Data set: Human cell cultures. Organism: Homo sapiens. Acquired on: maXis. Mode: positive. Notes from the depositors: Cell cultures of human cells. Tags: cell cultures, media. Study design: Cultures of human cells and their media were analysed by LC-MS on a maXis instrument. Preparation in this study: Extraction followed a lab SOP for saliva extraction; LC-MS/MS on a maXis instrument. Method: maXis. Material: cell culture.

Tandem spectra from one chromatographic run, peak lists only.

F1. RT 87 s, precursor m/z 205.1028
strong (>30%): 76.079 188.072
medium (5-30%): 107.952 140.076 146.063 169.982 170.059
weak (<5%): 188.179

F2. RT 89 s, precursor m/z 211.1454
strong (>30%): 211.144
medium (5-30%): 113.963 127.046 149.060 151.042 170.126 175.112 180.082 183.065 185.997
weak (<5%): 105.034 128.076 135.121 151.072 151.110 153.086 175.138 192.996 193.087 194.126 195.099 195.143

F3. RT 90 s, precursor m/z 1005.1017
strong (>30%): 84.083
medium (5-30%): 377.890 447.908 498.892 622.034 705.077 755.622 801.593 918.410 921.994 1001.184
weak (<5%): 299.299

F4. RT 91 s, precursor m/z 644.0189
strong (>30%): 299.957 351.018 381.061 433.774 465.954 475.210 538.764 627.966 640.035
medium (5-30%): 337.983

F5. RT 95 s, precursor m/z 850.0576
strong (>30%): 808.008
medium (5-30%): 174.003 391.925 415.008 431.938 436.955 488.088 494.821 520.152 543.967 563.973 592.039 643.620 655.988 675.995 676.974 739.692 807.908 808.989
weak (<5%): 243.934 284.871 807.802

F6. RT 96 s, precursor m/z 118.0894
strong (>30%): 118.062 118.090
weak (<5%): 118.116 118.243 118.335

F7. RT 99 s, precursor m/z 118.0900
strong (>30%): 118.085
medium (5-30%): 117.045 118.126

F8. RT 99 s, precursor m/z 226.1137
strong (>30%): 91.054 95.092 180.103 181.112 183.136 226.111
medium (5-30%): 163.950
weak (<5%): 191.021

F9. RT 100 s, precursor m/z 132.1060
strong (>30%): 86.098 132.103
medium (5-30%): 114.969
weak (<5%): 113.967

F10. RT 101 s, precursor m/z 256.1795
strong (>30%): 239.149
medium (5-30%): 155.086 181.091 199.175 204.972 231.948 251.053

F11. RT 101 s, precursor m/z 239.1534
strong (>30%): 98.061 125.061 131.953 133.089 167.095 213.033
medium (5-30%): 98.120

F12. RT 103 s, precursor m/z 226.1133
strong (>30%): 226.111
medium (5-30%): 83.090 149.097 159.971 207.108 210.145
weak (<5%): 183.126

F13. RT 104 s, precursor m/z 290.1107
strong (>30%): 290.107
medium (5-30%): 139.058 161.059 199.130 226.083 243.034 244.102 270.927 280.888

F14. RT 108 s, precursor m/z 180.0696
strong (>30%): 105.035
medium (5-30%): 106.038
weak (<5%): 116.974 121.097 124.049 131.978 145.050 156.989 157.093 163.067

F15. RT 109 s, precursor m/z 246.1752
strong (>30%): 86.098 173.152 187.104 188.096 202.026 209.147 221.858 223.047

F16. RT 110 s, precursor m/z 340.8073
strong (>30%): 160.041 176.091 263.152
medium (5-30%): 92.072 132.012 140.066 162.035 186.090 190.052 246.112 260.031 274.125 304.058 334.254
weak (<5%): 335.268

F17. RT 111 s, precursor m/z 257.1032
strong (>30%): 257.105
medium (5-30%): 132.106 164.069 206.115 208.133

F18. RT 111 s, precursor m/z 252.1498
strong (>30%): 173.081 217.109
medium (5-30%): 111.041 111.083 120.959 155.061 173.110 197.221 206.118 215.155 229.939 235.118
weak (<5%): 218.112

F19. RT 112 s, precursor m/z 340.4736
strong (>30%): 160.044 176.091 263.149
medium (5-30%): 92.057 102.079 110.060 114.039 116.035 155.108 162.041 171.136 186.080 190.052 193.076 203.068 217.062 221.124 230.048 299.122 316.132 325.805 335.103

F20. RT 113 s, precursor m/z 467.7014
strong (>30%): 112.074 160.039 204.094 222.098 246.121 263.145 332.858 363.152 407.193 438.195 458.697
medium (5-30%): 161.046 176.092 187.892 229.091 240.085 253.107 278.861 284.111 324.050 380.171 459.692

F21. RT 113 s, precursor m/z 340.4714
strong (>30%): 160.043 176.093 263.144
medium (5-30%): 86.064 98.062 110.060 114.039 127.044 130.030 140.997 161.051 177.074 190.052 217.065 221.127 229.101 230.050 231.044 246.122 252.033 289.079 336.128

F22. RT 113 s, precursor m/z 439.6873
strong (>30%): 160.043 162.078 204.098 221.118 247.098 267.166 295.105 300.980 305.091 391.139 396.194 430.689
medium (5-30%): 97.029 144.062 180.081 188.073 257.123 376.170 395.902 396.790 409.158 431.184

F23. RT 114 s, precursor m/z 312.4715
strong (>30%): 98.062 114.038 140.074 151.098 158.081 160.045 161.044 176.091 179.105 186.091 204.094 209.066 221.135 222.121 246.154 263.154 279.160 295.101 299.134 301.151
medium (5-30%): 109.108 114.021

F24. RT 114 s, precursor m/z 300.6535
strong (>30%): 151.876 158.081 159.095 160.044 176.102 204.089 220.107 222.132 247.141 263.148 286.117 299.125
medium (5-30%): 115.042 161.053 179.106 203.113 218.083 246.134 264.152 265.155 287.119 299.099

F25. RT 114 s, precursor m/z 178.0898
strong (>30%): 91.057
medium (5-30%): 159.964

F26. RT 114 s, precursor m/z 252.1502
strong (>30%): 149.099 155.069 173.083 217.107 246.124
medium (5-30%): 111.050 117.094 132.007 134.100 173.055 194.065 199.104 218.109 229.947 233.157 235.115 235.159
weak (<5%): 145.081 145.152

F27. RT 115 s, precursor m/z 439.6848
strong (>30%): 162.078 247.104
medium (5-30%): 84.043 85.032 86.061 96.048 144.066 145.047 145.074 163.082 203.045 205.086 213.116 221.120 296.095 361.105 391.137 396.187 409.162 422.672 430.676 431.184

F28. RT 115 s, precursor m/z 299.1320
strong (>30%): 160.044 221.124 263.149 299.133
medium (5-30%): 114.036 144.069 158.080 161.048 162.044 165.078 176.069 176.092 186.090 203.115 204.095 214.830 226.038 229.076 229.089 264.156
weak (<5%): 277.129

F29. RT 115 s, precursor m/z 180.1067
strong (>30%): 180.103
medium (5-30%): 96.045 135.081 157.976 162.095

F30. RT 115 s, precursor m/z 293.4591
strong (>30%): 99.045 160.042 247.103 280.104
medium (5-30%): 84.043 100.054 101.030 145.045 156.066 162.076 163.093 169.067 176.093 179.099 186.081 198.075 200.045 204.100 221.121 224.260 244.087 256.071
